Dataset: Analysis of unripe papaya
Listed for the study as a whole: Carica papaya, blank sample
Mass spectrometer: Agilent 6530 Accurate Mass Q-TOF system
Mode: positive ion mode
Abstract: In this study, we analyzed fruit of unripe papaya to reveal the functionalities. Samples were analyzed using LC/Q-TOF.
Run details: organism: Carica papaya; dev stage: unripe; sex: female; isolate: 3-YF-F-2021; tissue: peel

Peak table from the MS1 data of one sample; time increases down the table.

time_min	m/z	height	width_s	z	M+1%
31.69	410.347	1.5e3	14	-	-
31.70	600.466	2.2e3	27	-	-
31.70	305.267	1.7e3	3	-	-
31.70	644.498	1.4e3	3	-	-
31.71	185.095	2.1e3	3	-	-
31.71	158.153	1.2e3	7	-	-
31.71	391.284	1.2e3	6	-	-
31.72	247.228	1.7e3	8	-	-
31.74	182.963	1.7e3	3	-	-
31.74	694.141	1.7e3	20	-	-
31.75	291.252	1.4e3	15	-	-
31.77	748.038	1.3e3	20	-	-
31.77	364.282	1.4e3	4	-	-
31.77	332.330	1.2e3	5	-	-
31.80	277.180	1.6e3	5	-	-
31.81	185.095	1.7e3	4	-	-
31.81	274.276	1.4e3	2	-	-
31.82	182.962	1.5e3	2	-	-
31.82	304.298	1.5e3	11	-	-
31.82	308.279	1.4e3	5	-	-
31.84	230.245	1.5e3	2	-	-
31.84	366.319	1.5e3	3	-	-
31.85	924.014	2.3e3	20	-	-
31.85	305.271	1.2e3	2	-	-
31.87	230.247	1.8e3	13	-	-
31.87	185.093	2.0e3	3	-	-
31.87	247.227	1.4e3	10	-	-
31.88	182.965	1.4e3	17	-	-
31.88	572.435	2.1e3	29	-	-
31.89	322.294	1.2e3	15	-	-
31.89	163.131	1.9e3	13	-	-
31.90	556.441	2.4e3	29	-	-
31.90	141.960	1.6e3	2	-	-
31.91	408.308	1.5e3	15	-	-
31.91	158.966	1.5e3	6	-	-
31.91	308.278	1.8e3	25	-	-
31.92	644.492	1.2e3	6	-	-
31.92	158.081	2.6e3	68	-	-
31.92	314.339	1.6e3	6	-	-
31.93	185.099	1.7e3	1	-	-
31.93	158.152	1.3e3	7	-	-
31.95	102.090	1.6e3	14	-	-
31.98	274.273	1.6e3	20	-	-
31.99	185.094	2.2e3	4	-	-
31.99	284.328	2.1e3	2	-	-
31.99	304.297	1.2e3	2	-	-
32.00	335.277	1.3e3	11	-	-
32.02	365.134	1.6e3	8	-	-
32.03	228.196	1.8e3	30	-	-
32.03	185.098	1.8e3	1	-	-
32.04	259.190	2.3e3	6	-	-
32.06	102.089	1.2e3	5	-	-
32.06	158.152	1.4e3	8	-	-
32.07	185.095	2.0e3	3	-	-
32.08	616.461	1.6e3	32	-	-
32.08	924.012	2.0e3	8	-	-
32.08	163.130	1.9e3	10	-	-
32.10	239.129	3.1e3	76	-	-
32.10	748.036	1.3e3	20	-	-
32.11	408.308	1.6e3	8	-	-
32.11	389.112	1.3e3	4	-	-
32.11	371.102	1.3e3	19	-	-
32.12	193.143	1.3e3	10	-	-
32.12	182.963	1.4e3	13	-	-
32.13	343.153	3.0e3	7	-	-
32.15	512.414	2.9e3	34	-	-
32.15	360.182	1.3e3	7	-	-
32.16	365.137	2.0e3	8	-	-
32.16	158.965	1.3e3	11	-	-
32.16	103.956	1.3e3	23	-	-
32.17	163.130	1.8e3	6	-	-
32.17	185.095	1.7e3	7	-	-
32.17	424.357	1.3e3	9	-	-
32.18	218.210	1.5e3	19	-	-
32.18	291.250	1.2e3	2	-	-
32.21	102.091	1.3e3	2	-	-
32.21	444.393	1.2e3	2	-	-
32.22	185.098	1.6e3	5	-	-
32.23	247.229	1.2e3	3	-	-
32.24	694.141	1.9e3	20	-	-
32.26	261.241	1.5e3	2	-	-
32.26	158.965	1.3e3	10	-	-
32.28	468.388	3.0e3	34	1	28
32.28	228.197	1.7e3	8	-	-
32.28	284.330	2.1e3	14	-	-
32.30	274.273	1.5e3	16	-	-
32.31	924.015	2.3e3	13	-	-
32.31	427.373	1.3e3	6	-	-
32.31	185.096	1.6e3	2	-	-
32.32	291.251	1.3e3	6	-	-
32.34	230.247	2.0e3	15	-	-
32.34	185.093	2.3e3	6	-	-
32.35	383.204	1.9e3	4	-	-
32.35	308.277	1.5e3	1	-	-
32.36	361.221	2.8e3	5	-	-
32.37	372.346	1.3e3	6	-	-
32.38	335.278	1.6e3	15	-	-
32.38	228.195	2.1e3	7	-	-
32.38	182.961	1.5e3	4	-	-
32.39	246.243	1.4e3	3	-	-
32.40	748.038	1.3e3	3	-	-
32.40	102.086	1.2e3	2	-	-
32.42	247.228	1.2e3	8	-	-
32.43	274.273	1.7e3	8	-	-
32.43	279.163	1.2e3	2	-	-
32.44	326.374	1.6e3	3	-	-
32.44	291.251	1.5e3	8	-	-
32.44	408.308	1.9e3	9	-	-
32.44	163.128	1.3e3	2	-	-
32.45	163.131	1.9e3	29	-	-
32.46	410.345	1.4e3	18	-	-
32.47	182.963	1.5e3	8	-	-
32.48	230.246	2.2e3	16	-	-
32.48	572.433	2.0e3	22	-	-
32.48	284.332	1.5e3	1	-	-
32.48	634.456	1.2e3	5	-	-
32.49	284.328	2.2e3	2	-	-
32.50	308.278	1.4e3	16	-	-
32.52	274.271	1.6e3	4	-	-
32.52	158.965	1.4e3	10	-	-
32.54	634.451	1.5e3	6	-	-
32.55	230.248	1.6e3	2	-	-
32.55	427.375	1.4e3	17	-	-
32.55	102.089	1.3e3	14	-	-
32.56	391.281	1.3e3	1	-	-
32.57	273.184	2.4e3	6	-	-
32.57	408.307	1.6e3	2	-	-
32.57	218.211	1.4e3	5	-	-
32.58	616.466	1.2e3	2	-	-
32.59	528.410	2.4e3	59	-	-
32.59	261.240	1.7e3	26	-	-
32.60	182.965	1.3e3	3	-	-
32.60	408.313	1.6e3	6	-	-
32.60	280.165	1.4e3	2	-	-
32.60	335.277	1.3e3	8	-	-
32.60	694.140	1.8e3	20	-	-
32.61	227.105	1.2e3	5	-	-
32.62	430.387	2.7e3	7	-	-
32.62	424.280	1.2e3	2	-	-
32.62	408.308	1.6e3	2	-	-
32.65	284.329	2.1e3	10	-	-
32.65	590.424	1.7e3	11	-	-
32.65	158.153	1.4e3	12	-	-
32.66	182.962	1.3e3	4	-	-
32.66	748.037	1.5e3	17	-	-
32.67	228.199	1.7e3	5	-	-
32.68	150.026	2.2e3	6	-	-
32.68	228.195	2.0e3	1	-	-
32.69	206.089	2.0e3	4	-	-
32.70	274.273	1.6e3	8	-	-
32.71	185.097	1.8e3	2	-	-
32.71	572.439	2.0e3	3	-	-
32.71	556.438	1.3e3	27	-	-
32.71	144.981	1.3e3	5	-	-
32.72	284.333	1.7e3	3	-	-
32.72	226.098	1.4e3	3	-	-
32.74	261.242	1.4e3	8	-	-
32.75	185.099	1.5e3	2	-	-
32.76	230.247	2.0e3	22	-	-
32.76	228.197	2.0e3	6	-	-
32.76	322.169	1.2e3	6	-	-
32.77	352.305	2.2e3	72	-	-
32.77	572.434	1.8e3	8	-	-
32.77	102.087	1.2e3	5	-	-
32.78	924.015	2.2e3	20	-	-
32.79	274.272	1.3e3	4	-	-
32.81	546.400	1.7e3	11	-	-
32.81	419.318	1.3e3	5	-	-
32.82	427.376	1.2e3	13	-	-
32.82	694.141	1.9e3	20	-	-
32.83	284.330	1.9e3	10	-	-
32.83	614.482	1.2e3	11	-	-
32.83	363.311	1.4e3	3	-	-
32.84	163.130	1.7e3	12	-	-
32.85	380.335	2.2e3	26	-	-
32.87	185.093	2.0e3	11	-	-
32.87	512.402	1.4e3	3	-	-
32.88	363.308	1.6e3	5	-	-
32.89	614.480	1.4e3	12	-	-
32.89	274.273	1.4e3	12	-	-
32.90	502.372	1.3e3	3	-	-
32.93	308.277	1.3e3	3	-	-
32.93	468.388	1.7e3	5	-	-
32.94	336.307	1.5e3	8	-	-
32.96	163.130	1.5e3	7	-	-
32.98	424.360	2.0e3	4	-	-
32.98	205.085	1.2e3	10	-	-
32.99	468.384	1.4e3	1	-	-
32.99	408.314	1.2e3	2	-	-
32.99	182.962	1.5e3	7	-	-
33.00	228.197	2.1e3	12	-	-
33.00	324.286	1.4e3	4	-	-
33.00	570.452	1.6e3	6	-	-
33.01	158.153	1.6e3	16	-	-
33.01	468.386	1.6e3	2	-	-
33.01	340.393	1.6e3	14	-	-
33.02	424.354	1.7e3	2	-	-
33.03	144.981	1.3e3	12	-	-
33.04	274.274	1.6e3	6	-	-
33.04	117.092	1.3e3	5	-	-
33.04	185.095	2.2e3	14	-	-
33.04	468.377	1.8e3	6	-	-
33.04	102.087	1.4e3	18	-	-
33.05	408.309	1.7e3	20	-	-
33.06	427.377	1.5e3	26	-	-
33.06	218.210	1.3e3	20	-	-
33.06	748.037	1.3e3	20	-	-
33.06	424.360	2.0e3	5	-	-
33.07	321.169	1.2e3	1	-	-
33.08	570.458	1.7e3	2	-	-
33.08	228.202	1.8e3	2	-	-
33.08	308.279	1.5e3	26	-	-
33.09	360.361	1.8e3	5	-	-
33.10	158.964	1.3e3	6	-	-
33.11	408.310	1.6e3	7	-	-
33.11	102.087	1.3e3	7	-	-
33.12	400.377	2.2e3	7	-	-
33.12	528.411	2.1e3	4	-	-
33.13	319.283	2.3e3	15	-	-
33.13	182.961	1.2e3	2	-	-
33.14	163.130	1.8e3	19	-	-
33.14	556.442	1.2e3	11	-	-
33.16	570.455	1.5e3	18	-	-
33.16	149.023	1.8e3	4	-	-
33.16	353.137	1.4e3	5	-	-
33.17	424.360	1.7e3	2	-	-
33.18	366.303	2.2e3	3	1	36
33.18	274.273	1.6e3	8	-	-
33.19	336.309	1.8e3	25	-	-
33.19	688.519	1.6e3	6	-	-
33.21	185.095	1.8e3	2	-	-
33.23	352.303	1.9e3	2	-	-
33.24	284.330	1.8e3	35	-	-
33.25	185.093	1.8e3	1	-	-
33.25	218.211	1.3e3	14	-	-
33.26	408.307	1.7e3	6	-	-
33.26	297.241	1.2e3	8	-	-
33.27	424.343	2.0e3	1	-	-
33.27	391.284	1.5e3	28	-	-
33.29	424.335	1.4e3	1	-	-
33.30	230.247	2.5e3	62	-	-
33.30	228.197	1.8e3	8	-	-
33.31	644.493	2.2e3	11	-	-
33.32	419.315	1.8e3	32	-	-
33.32	275.259	1.3e3	3	-	-
33.32	694.140	1.8e3	20	-	-
33.33	408.310	1.6e3	7	-	-
33.33	600.468	1.3e3	2	-	-
33.34	102.088	1.6e3	16	-	-
33.34	380.334	1.6e3	4	-	-
33.34	158.153	1.5e3	26	-	-
33.36	924.014	2.4e3	20	-	-
33.36	247.227	1.3e3	13	-	-
33.36	275.260	1.6e3	1	-	-
33.36	424.351	1.6e3	4	-	-
33.37	748.040	1.3e3	9	-	-
33.38	424.357	1.8e3	6	-	-
33.39	185.098	1.6e3	3	-	-
33.40	616.458	1.5e3	4	-	-
33.40	149.027	1.2e3	3	-	-
33.41	274.273	1.8e3	6	-	-
33.41	380.330	1.4e3	3	-	-
33.41	748.033	1.3e3	1	-	-
33.41	403.229	1.2e3	4	-	-
33.41	304.299	1.2e3	8	-	-
33.42	308.278	1.4e3	5	-	-
33.43	468.387	1.5e3	20	-	-
33.43	482.399	1.3e3	6	-	-
33.43	410.346	1.2e3	3	-	-
33.43	526.429	1.8e3	26	-	-
33.43	336.307	1.3e3	7	-	-
33.45	228.197	1.9e3	15	-	-
33.45	572.439	1.8e3	5	-	-
33.45	427.374	1.4e3	9	-	-
33.45	528.416	2.0e3	2	-	-
33.46	748.037	1.4e3	7	-	-
33.46	291.252	1.2e3	32	-	-
33.48	275.259	2.3e3	5	-	-
33.50	300.992	1.2e3	6	-	-
33.52	424.360	1.6e3	4	-	-
33.52	193.144	1.4e3	10	-	-
33.53	380.328	1.4e3	2	-	-
33.53	275.260	1.9e3	10	-	-
33.54	419.315	2.1e3	16	1	33
33.55	279.159	1.7e3	8	-	-
33.55	163.130	1.8e3	16	-	-
33.56	380.334	1.5e3	11	-	-
33.57	748.041	1.2e3	5	-	-
33.58	274.273	2.0e3	7	-	-
33.58	557.445	1.7e3	9	-	-
33.61	424.353	1.5e3	2	-	-
33.62	924.015	2.4e3	21	-	-
33.62	308.279	1.5e3	10	-	-
33.63	102.087	1.6e3	7	-	-
33.63	297.239	1.2e3	9	-	-
33.64	185.096	1.8e3	10	-	-
33.65	482.400	1.9e3	3	-	-
33.65	391.283	1.4e3	18	-	-
33.65	218.210	1.4e3	20	-	-
33.66	228.199	1.9e3	5	-	-
33.66	419.318	1.7e3	1	-	-
33.66	103.956	1.6e3	18	-	-
33.68	336.305	1.9e3	7	-	-
33.68	513.418	2.0e3	7	-	-
33.68	419.313	2.0e3	2	-	-
33.69	158.152	1.6e3	11	-	-
33.70	408.310	1.9e3	16	-	-
33.70	308.277	1.5e3	6	-	-
33.70	247.230	1.2e3	3	-	-
33.71	279.157	1.9e3	4	-	-
33.71	424.353	1.6e3	4	-	-
33.71	380.329	1.2e3	2	-	-
33.71	185.099	1.8e3	2	-	-
33.72	319.280	1.4e3	11	-	-
33.75	408.312	1.5e3	3	-	-
33.77	380.332	1.3e3	2	-	-
33.77	408.309	1.7e3	2	-	-
33.77	748.036	1.6e3	3	-	-
33.77	427.380	1.3e3	2	-	-
33.78	149.024	1.7e3	28	-	-
33.78	185.095	2.2e3	6	-	-
33.78	279.159	1.7e3	6	-	-
33.79	482.405	1.9e3	29	-	-
33.79	275.257	1.6e3	1	-	-
33.80	158.080	1.5e3	2	-	-
33.80	660.488	1.2e3	21	-	-
33.80	293.174	1.6e3	5	-	-
33.80	193.144	1.3e3	18	-	-
33.81	218.210	1.4e3	6	-	-
33.81	469.392	2.4e3	9	-	-
33.82	291.249	1.3e3	6	-	-
33.84	158.082	1.4e3	1	-	-
33.84	380.335	1.4e3	3	-	-
33.84	420.318	1.2e3	2	-	-
33.84	419.316	2.5e3	11	-	-
33.84	313.364	1.3e3	8	-	-
33.85	308.278	1.5e3	4	-	-
33.85	228.198	1.9e3	6	-	-
33.85	284.330	1.7e3	39	-	-
33.86	158.966	1.2e3	6	-	-
33.86	102.088	1.5e3	8	-	-
33.86	391.286	1.4e3	5	-	-
33.86	660.488	1.2e3	7	-	-
33.87	408.313	1.7e3	10	-	-
33.87	748.038	1.8e3	20	-	-
33.87	279.160	1.4e3	3	-	-
33.88	149.022	1.4e3	4	-	-
33.89	287.222	1.5e3	7	-	-
33.89	694.141	1.8e3	8	-	-
33.90	308.279	1.3e3	4	-	-
33.91	335.278	1.2e3	42	-	-
33.92	228.228	1.6e3	1	-	-
33.93	407.336	1.5e3	7	-	-
33.93	405.239	1.9e3	6	-	-
33.94	352.305	2.4e3	26	-	-
33.94	526.429	1.2e3	16	-	-
33.94	102.089	1.5e3	3	-	-
33.95	361.220	2.4e3	4	1	33
33.95	273.097	1.4e3	6	-	-
33.95	336.304	1.8e3	14	-	-
33.95	163.130	1.6e3	16	-	-
33.96	426.219	3.1e3	5	-	-
33.96	185.090	2.8e3	7	-	-
33.96	319.283	1.3e3	12	-	-
33.96	139.002	1.4e3	5	-	-
33.96	274.275	1.4e3	3	-	-
33.97	129.018	2.5e3	4	-	-
33.97	361.223	2.4e3	3	-	-
34.00	438.377	1.9e3	15	-	-
34.00	308.281	1.5e3	6	-	-
34.00	144.981	1.3e3	10	-	-
34.00	158.964	1.2e3	9	-	-
34.00	660.488	1.2e3	6	-	-
34.02	306.265	1.6e3	3	-	-
34.02	218.209	1.5e3	3	-	-
34.02	279.159	1.3e3	7	-	-
34.02	149.024	1.2e3	3	-	-
34.03	141.113	1.2e3	6	-	-
34.04	193.143	1.4e3	22	-	-
34.04	864.523	1.2e3	13	-	-
34.05	102.085	1.3e3	3	-	-
34.06	337.314	2.4e3	7	-	-
34.06	438.376	1.7e3	16	-	-
34.07	320.288	1.4e3	6	-	-
34.08	506.366	1.2e3	5	-	-
34.08	102.087	1.4e3	6	-	-
34.09	228.195	1.9e3	3	-	-
34.09	207.159	1.2e3	11	-	-
34.09	341.265	1.4e3	7	-	-
34.09	69.070	1.2e3	5	-	-
34.09	468.388	2.0e3	28	-	-
34.10	924.015	2.5e3	19	-	-
34.10	261.241	1.3e3	7	-	-
34.11	136.020	1.4e3	6	-	-
34.11	291.251	1.2e3	4	-	-
34.11	287.222	2.4e3	6	-	-
34.11	304.295	1.5e3	3	-	-
34.12	391.284	1.8e3	20	-	-
34.13	246.241	1.2e3	9	-	-
34.13	694.141	2.1e3	14	-	-
